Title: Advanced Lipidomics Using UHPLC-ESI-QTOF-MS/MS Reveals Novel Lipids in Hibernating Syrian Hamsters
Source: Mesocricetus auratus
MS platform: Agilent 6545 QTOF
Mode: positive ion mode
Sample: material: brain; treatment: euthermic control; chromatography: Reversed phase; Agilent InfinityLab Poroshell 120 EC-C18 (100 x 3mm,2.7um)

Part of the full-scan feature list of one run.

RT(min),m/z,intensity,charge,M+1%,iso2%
2.98,425.266,3.6e3,1,29,-
2.98,389.259,5.5e2,-,-,-
3.00,804.603,8.1e2,-,-,-
3.01,493.386,1.8e3,1,39,-
3.01,435.332,1.3e3,1,30,-
3.01,461.360,6.7e2,-,-,-
3.03,548.371,9.7e2,1,34,-
3.05,510.355,2.4e3,1,26,-
3.05,760.578,8.8e2,-,-,-
3.05,482.363,5.5e2,-,-,-
3.06,409.330,3.2e3,1,32,-
3.06,401.266,2.9e3,1,30,-
3.06,445.119,8.8e2,-,-,-
3.08,223.064,3.3e3,-,-,-
3.08,519.139,3.3e3,1,50,35
3.08,467.384,2.6e3,-,-,-
3.08,355.070,2.2e3,1,40,22
3.08,460.281,1.4e3,-,-,-
3.08,716.551,1.2e3,1,44,-
3.08,297.082,9.5e2,-,-,-
3.08,375.096,9.0e2,-,-,-
3.08,482.261,7.9e2,-,-,-
3.08,379.283,7.0e2,-,-,-
3.08,370.332,6.6e2,-,-,-
3.10,461.286,2.2e3,-,-,-
3.10,506.324,9.0e2,-,-,-
3.10,437.351,6.0e2,-,-,-
3.11,528.437,5.7e2,-,-,-
3.13,312.362,1.1e3,1,27,-
3.13,498.400,5.3e2,-,-,-
3.15,672.525,1.7e3,1,42,-
3.15,385.178,7.3e2,-,-,-
3.15,468.308,5.6e2,-,-,-
3.18,286.274,1.2e3,-,-,-
3.20,628.499,2.8e3,1,27,13
3.20,358.343,1.7e3,-,-,-
3.20,322.271,7.2e2,-,-,-
3.23,486.295,4.3e3,1,23,-
3.23,508.277,2.0e3,1,37,-
3.23,590.280,5.3e2,-,-,-
3.25,584.472,3.4e3,1,46,-
3.25,416.347,7.4e2,-,-,-
3.26,385.379,1.6e3,-,-,-
3.26,251.185,6.6e2,-,-,-
3.28,388.317,1.3e3,1,32,-
3.28,462.290,8.8e2,-,-,-
3.28,157.140,8.8e2,-,-,-
3.28,546.354,7.2e2,-,-,-
3.28,192.138,6.7e2,-,-,-
3.28,437.352,5.6e2,-,-,-
3.30,412.389,2.8e3,1,30,-
3.30,532.338,5.3e2,-,-,-
3.31,540.447,4.2e3,1,32,13
3.31,404.236,6.5e2,-,-,-
3.33,541.420,8.2e2,-,-,-
3.33,400.377,6.8e2,-,-,-
3.33,103.956,5.3e2,-,-,-
3.35,542.426,5.3e2,-,-,-
3.36,348.287,1.1e3,-,-,-
3.36,138.091,5.8e2,-,-,-
3.36,385.300,5.1e2,-,-,-
3.38,496.421,4.6e3,1,34,13
3.38,504.306,1.2e3,-,-,-
3.40,550.386,1.9e3,1,35,-
3.40,485.442,5.1e2,-,-,-
3.41,353.266,4.3e3,-,-,-
3.41,427.389,1.0e3,-,-,-
3.41,622.403,5.4e2,-,-,-
3.43,445.120,4.2e3,1,45,30
3.43,494.172,2.2e3,1,46,23
3.43,328.320,2.0e3,-,-,-
3.43,376.321,1.1e3,-,-,-
3.43,477.146,1.1e3,-,-,-
3.43,310.310,6.8e2,-,-,-
3.45,377.329,1.6e3,-,-,-
3.45,434.374,1.6e3,-,-,-
3.45,435.378,1.0e3,-,-,-
3.45,171.138,6.5e2,-,-,-
3.46,256.263,1.7e3,-,-,-
3.46,286.274,1.6e3,-,-,-
3.46,582.423,1.6e3,1,38,-
3.46,628.355,1.0e3,-,-,-
3.46,532.339,6.8e2,-,-,-
3.48,392.329,1.1e3,-,-,-
3.48,552.303,8.8e2,-,-,-
3.48,393.330,6.8e2,-,-,-
3.48,703.537,5.4e2,-,-,-
3.50,530.321,1.3e3,-,-,-
3.50,440.384,5.3e2,-,-,-
3.51,408.368,3.8e3,1,34,-
3.51,226.181,6.7e2,-,-,-
3.51,282.279,6.2e2,-,-,-
3.51,559.396,5.1e2,-,-,-
3.53,443.344,1.0e3,-,-,-
3.53,449.394,7.4e2,-,-,-
3.53,140.068,6.0e2,-,-,-
3.55,313.274,5.0e3,1,25,-
3.55,348.311,3.7e3,1,32,-
3.55,691.529,3.4e3,-,-,-
3.55,749.476,3.2e3,1,48,-
3.55,726.603,2.8e3,-,-,-
3.55,409.321,1.8e3,1,27,-
3.55,395.305,1.7e3,1,30,-
3.55,429.253,1.5e3,-,-,-
3.55,457.321,1.4e3,-,-,-
3.55,429.290,1.3e3,1,34,-
3.55,350.326,1.3e3,-,-,-
3.55,714.234,9.0e2,-,-,-
3.55,355.368,8.4e2,-,-,-
3.55,437.352,8.4e2,-,-,-
3.55,210.197,5.8e2,-,-,-
3.55,444.309,5.7e2,-,-,-
3.56,526.288,4.9e3,1,30,-
3.56,435.266,1.9e3,-,-,-
3.56,423.336,1.6e3,-,-,-
3.56,239.237,1.1e3,-,-,-
3.56,608.290,8.9e2,-,-,-
3.56,464.315,7.1e2,-,-,-
3.56,572.367,6.2e2,-,-,-
3.56,109.101,5.3e2,-,-,-
3.58,465.330,6.0e2,-,-,-
3.58,107.071,5.3e2,-,-,-
3.60,347.315,9.5e2,-,-,-
3.60,558.355,7.7e2,-,-,-
3.60,642.515,7.3e2,-,-,-
3.61,364.342,1.3e3,-,-,-
3.61,542.450,5.3e2,-,-,-
3.61,451.344,5.2e2,-,-,-
3.63,283.273,8.4e2,-,-,-
3.65,391.350,1.7e3,-,-,-
3.65,371.163,9.2e2,-,-,-
3.65,324.229,6.4e2,-,-,-
3.66,530.321,1.6e3,-,-,-
3.66,571.428,5.9e2,-,-,-
3.66,436.268,5.5e2,-,-,-
3.66,586.467,5.1e2,-,-,-
3.68,406.370,6.8e2,-,-,-
3.68,303.289,6.0e2,-,-,-
3.68,402.320,5.5e2,-,-,-
3.68,502.377,5.1e2,-,-,-
3.70,379.282,2.9e3,1,29,-
3.70,170.998,6.9e2,-,-,-
3.70,238.144,6.0e2,-,-,-
3.71,374.328,5.1e2,-,-,-
3.73,388.394,3.3e3,-,-,-
3.73,228.196,2.0e3,-,-,-
3.73,408.308,1.4e3,-,-,-
3.75,446.386,9.0e2,-,-,-
3.75,381.315,7.4e2,-,-,-
3.75,226.182,6.3e2,-,-,-
3.75,554.462,5.3e2,-,-,-
3.76,445.120,2.8e3,1,42,32
3.76,611.167,2.2e3,-,-,-
3.76,593.157,2.2e3,1,55,44
3.76,241.074,2.2e3,-,-,-
3.76,399.368,2.1e3,1,38,-
3.76,612.168,1.6e3,-,-,-
3.76,309.290,1.5e3,-,-,-
3.76,616.463,6.6e2,-,-,-
3.81,615.454,6.5e2,-,-,-
3.81,510.435,5.9e2,-,-,-
3.81,129.055,5.1e2,-,-,-
3.86,151.096,1.4e3,-,-,-
3.86,466.409,5.6e2,-,-,-
3.86,788.609,5.4e2,-,-,-
3.88,532.367,6.7e2,-,-,-
3.88,534.355,6.4e2,-,-,-
3.90,488.312,2.1e3,1,33,-
3.90,405.368,1.4e3,-,-,-
3.90,501.383,7.3e2,-,-,-
3.90,166.086,5.2e2,-,-,-
3.93,228.196,2.2e3,-,-,-
3.93,244.190,7.7e2,-,-,-
3.93,422.382,5.5e2,-,-,-
3.93,378.330,5.2e2,-,-,-
3.96,367.280,1.8e3,-,-,-
3.96,700.553,6.1e2,-,-,-
3.96,586.462,5.8e2,-,-,-
3.98,585.446,9.3e2,-,-,-
3.98,492.345,7.9e2,-,-,-
3.98,357.147,7.3e2,-,-,-
3.98,222.149,5.6e2,-,-,-
3.98,248.899,5.3e2,-,-,-
3.98,582.459,5.1e2,-,-,-
4.00,601.439,8.4e2,-,-,-
4.00,519.379,7.2e2,-,-,-
4.00,411.246,6.6e2,-,-,-
4.00,269.034,6.6e2,-,-,-
4.00,725.521,5.4e2,2,70,-
4.00,352.974,5.2e2,-,-,-
4.01,656.530,6.3e2,-,-,-
4.01,559.427,5.2e2,-,-,-
4.03,328.321,2.3e3,-,-,-
4.03,386.380,1.3e3,-,-,-
4.03,703.511,6.4e2,-,-,-
4.05,463.316,9.1e2,-,-,-
4.06,389.397,1.3e3,-,-,-
4.06,383.329,7.2e2,-,-,-
4.08,152.144,5.9e2,-,-,-
4.08,171.138,5.5e2,-,-,-
